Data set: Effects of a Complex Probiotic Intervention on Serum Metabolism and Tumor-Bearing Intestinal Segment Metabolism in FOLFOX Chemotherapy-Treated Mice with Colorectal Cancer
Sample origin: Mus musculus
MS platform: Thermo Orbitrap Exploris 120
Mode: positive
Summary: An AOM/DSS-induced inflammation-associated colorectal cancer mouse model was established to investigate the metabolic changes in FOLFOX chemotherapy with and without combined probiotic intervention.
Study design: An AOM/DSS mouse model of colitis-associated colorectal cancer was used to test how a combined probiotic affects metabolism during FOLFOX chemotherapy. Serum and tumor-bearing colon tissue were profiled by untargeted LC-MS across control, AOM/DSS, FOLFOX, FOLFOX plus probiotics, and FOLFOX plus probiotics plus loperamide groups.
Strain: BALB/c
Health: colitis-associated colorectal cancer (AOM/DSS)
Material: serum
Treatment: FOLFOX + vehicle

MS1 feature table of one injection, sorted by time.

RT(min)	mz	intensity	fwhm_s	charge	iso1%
3.35	82.664	7.9e5	4	-	-
3.35	228.021	5.6e5	5	-	-
3.36	704.950	3.3e6	5	1	21
3.36	742.967	3.0e6	7	-	-
3.36	984.925	2.9e6	3	-	-
3.36	686.436	2.8e6	3	-	-
3.36	1025.927	2.8e6	3	-	-
3.36	1095.949	2.7e6	3	1	28
3.36	510.449	2.6e6	3	-	-
3.36	633.454	2.5e6	4	2	43
3.36	768.438	2.5e6	3	-	-
3.36	727.438	2.5e6	3	2	137
3.36	891.443	2.5e6	3	2	100
3.36	592.452	2.4e6	4	-	-
3.36	850.442	2.4e6	3	-	-
3.36	1066.928	2.2e6	3	-	-
3.36	809.440	2.1e6	4	-	-
3.36	932.445	2.1e6	3	-	-
3.36	1160.912	2.0e6	3	-	-
3.36	1037.907	2.0e6	3	-	-
3.36	973.447	1.8e6	3	2	90
3.36	824.970	1.7e6	6	-	-
3.36	1055.450	1.7e6	2	2	80
3.36	1107.930	1.7e6	3	-	-
3.36	1014.447	1.6e6	3	2	62
3.36	104.987	1.6e6	2	-	-
3.36	903.423	1.4e6	3	-	-
3.36	1178.454	1.0e6	5	-	-
3.36	80.771	9.2e5	5	-	-
3.36	906.973	8.7e5	6	-	-
3.36	89.882	8.5e5	4	-	-
3.36	104.999	7.3e5	7	-	-
3.37	574.910	3.3e6	3	-	-
3.37	551.451	2.9e6	4	-	-
3.37	728.912	2.9e6	5	-	-
3.37	810.915	2.9e6	4	1	17
3.37	144.985	2.7e6	9	-	-
3.37	540.947	2.7e6	5	-	-
3.37	996.907	2.6e6	3	-	-
3.37	873.901	2.6e6	3	1	28
3.37	1078.909	2.5e6	3	-	-
3.37	684.925	2.0e6	4	-	-
3.37	955.904	1.9e6	3	-	-
3.37	821.421	1.8e6	3	-	-
3.37	974.923	1.8e6	3	-	-
3.37	844.880	1.7e6	3	-	-
3.37	604.433	1.7e6	4	-	-
3.37	645.434	1.7e6	3	-	-
3.37	885.881	1.7e6	3	-	-
3.37	780.419	1.6e6	3	-	-
3.37	739.417	1.4e6	3	-	-
3.37	766.928	1.4e6	4	-	-
3.37	862.423	1.4e6	3	-	-
3.37	522.429	1.3e6	4	2	52
3.37	563.431	1.2e6	3	-	-
3.37	892.919	1.1e6	3	-	-
3.37	71.660	1.0e6	3	-	-
3.37	616.413	1.0e6	3	-	-
3.37	657.415	1.0e6	3	-	-
3.37	833.403	1.0e6	3	2	123
3.37	952.942	9.2e5	7	-	-
3.37	870.938	9.0e5	3	-	-
3.37	1056.930	5.8e5	6	-	-
3.38	492.907	2.7e6	3	-	-
3.38	709.895	2.6e6	3	-	-
3.38	646.911	2.5e6	4	-	-
3.38	627.892	2.4e6	3	-	-
3.38	545.889	1.9e6	3	-	-
3.38	462.030	1.8e6	2	-	-
3.38	458.945	1.7e6	5	-	-
3.38	639.873	1.4e6	2	-	-
3.38	856.860	1.4e6	3	-	-
3.38	762.877	1.4e6	3	-	-
3.38	651.853	1.4e6	3	-	-
3.38	680.874	1.3e6	3	-	-
3.38	938.864	1.3e6	3	-	-
3.38	774.858	1.3e6	3	-	-
3.38	376.942	1.2e6	5	-	-
3.38	730.893	1.2e6	4	-	-
3.38	706.930	1.1e6	3	-	-
3.38	557.870	1.1e6	3	-	-
3.38	648.891	1.0e6	4	-	-
3.38	788.933	1.0e6	3	-	-
3.38	812.894	1.0e6	3	-	-
3.38	834.877	9.4e5	3	-	-
3.38	451.906	9.2e5	3	-	-
3.38	624.929	9.0e5	5	-	-
3.38	518.965	8.3e5	4	-	-
3.38	894.900	8.2e5	3	-	-
3.38	752.875	7.9e5	3	-	-
3.38	542.927	7.6e5	3	-	-
3.38	976.903	7.4e5	3	-	-
3.38	481.428	7.0e5	3	-	-
3.38	790.887	6.6e5	3	-	-
3.38	344.984	5.3e5	7	-	-
3.38	872.920	4.4e5	3	-	-
3.39	422.050	3.2e6	3	-	-
3.39	504.053	2.4e6	2	-	-
3.39	321.986	1.8e6	3	-	-
3.39	692.855	1.7e6	3	-	-
3.39	610.852	1.6e6	4	-	-
3.39	210.956	1.4e6	7	-	-
3.39	598.871	1.2e6	3	-	-
3.39	564.909	1.2e6	5	-	-
3.39	475.867	1.0e6	2	-	-
3.39	216.022	9.8e5	3	-	-
3.39	463.886	9.7e5	3	-	-
3.39	626.883	9.6e5	5	-	-
3.39	663.834	8.7e5	3	-	-
3.39	516.868	8.4e5	3	-	-
3.39	569.850	8.3e5	2	-	-
3.39	652.846	6.9e5	4	-	-
3.39	708.883	6.2e5	3	-	-
3.39	734.849	6.1e5	3	-	-
3.39	487.847	6.0e5	3	-	-
3.39	460.924	5.4e5	3	-	-
3.39	443.981	4.8e5	2	-	-
3.39	279.975	4.8e5	3	-	-
3.40	321.997	3.2e6	3	-	-
3.40	446.011	3.1e6	3	-	-
3.40	282.005	2.5e6	2	-	-
3.40	404.001	2.4e6	2	-	-
3.40	298.036	2.2e6	2	-	-
3.40	387.969	2.2e6	3	-	-
3.40	551.975	2.1e6	2	-	-
3.40	528.014	1.9e6	3	-	-
3.40	469.972	1.8e6	2	-	-
3.40	610.017	1.5e6	3	-	-
3.40	155.056	6.3e5	2	-	-
3.40	670.872	6.0e5	3	-	-
3.40	575.936	5.8e5	3	-	-
3.41	90.055	2.0e6	4	-	-
3.41	170.032	1.8e6	3	-	-
3.41	133.074	1.4e6	3	-	-
3.41	544.881	1.2e6	5	-	-
3.41	400.903	9.3e5	5	-	-
3.41	493.933	8.3e5	3	-	-
3.41	427.963	6.0e5	2	-	-
3.41	954.685	4.4e5	4	-	-
3.41	566.888	4.3e5	4	-	-
3.41	484.885	3.5e5	5	-	-
3.41	466.841	2.9e5	2	-	-
3.41	930.726	1.9e5	3	-	-
3.43	528.849	1.3e6	7	-	-
3.43	541.819	6.9e5	3	-	-
3.43	265.111	6.9e5	9	-	-
3.43	506.867	4.9e5	5	-	-
3.43	634.815	4.7e5	5	-	-
3.43	720.775	4.1e5	4	-	-
3.43	932.703	4.0e5	4	-	-
3.43	128.960	3.9e5	4	-	-
3.43	908.741	3.7e5	4	-	-
3.43	656.802	3.4e5	2	-	-
3.43	667.793	3.4e5	3	-	-
3.43	605.792	3.3e5	3	-	-
3.43	583.810	3.0e5	2	-	-
3.43	824.760	2.8e5	3	-	-
3.43	462.903	2.5e5	3	-	-
3.43	568.868	2.2e5	4	-	-
3.43	318.925	2.1e5	4	-	-
3.43	645.810	2.1e5	3	-	-
3.43	910.722	2.0e5	3	-	-
3.43	625.799	1.8e5	2	-	-
3.43	594.801	1.7e5	2	-	-
3.43	756.837	1.4e5	3	-	-
3.44	446.846	3.1e6	5	-	-
3.44	462.877	1.6e6	5	-	-
3.44	552.810	1.2e6	5	-	-
3.44	318.900	9.5e5	5	-	-
3.44	530.828	9.2e5	5	-	-
3.44	402.882	8.0e5	5	-	-
3.44	614.811	7.7e5	5	-	-
3.44	486.864	7.1e5	5	-	-
3.44	104.107	6.7e5	19	-	-
3.44	568.841	6.3e5	5	-	-
3.44	262.981	6.1e5	7	-	-
3.44	636.793	5.4e5	4	-	-
3.44	120.102	5.3e5	14	-	-
3.44	782.775	5.3e5	5	-	-
3.44	590.849	4.1e5	4	-	-
3.44	658.774	4.0e5	4	-	-
3.44	144.927	4.0e5	9	-	-
3.44	804.758	3.8e5	4	-	-
3.44	718.798	3.3e5	3	-	-
3.44	696.816	2.9e5	5	-	-
3.44	592.802	2.8e5	4	-	-
3.44	650.842	2.7e5	3	-	-
3.44	740.780	2.7e5	3	-	-
3.44	826.739	2.6e5	4	-	-
3.44	208.938	2.5e5	4	-	-
3.44	296.918	2.2e5	4	-	-
3.44	758.814	2.2e5	4	-	-
3.44	674.835	2.2e5	4	-	-
3.44	252.928	2.0e5	5	-	-
3.44	742.756	1.8e5	4	-	-
3.44	813.774	1.7e5	3	-	-
3.44	247.004	1.6e5	5	-	-
3.44	253.924	1.5e5	13	-	-
3.44	329.007	1.4e5	5	-	-
3.44	401.898	1.3e5	5	-	-
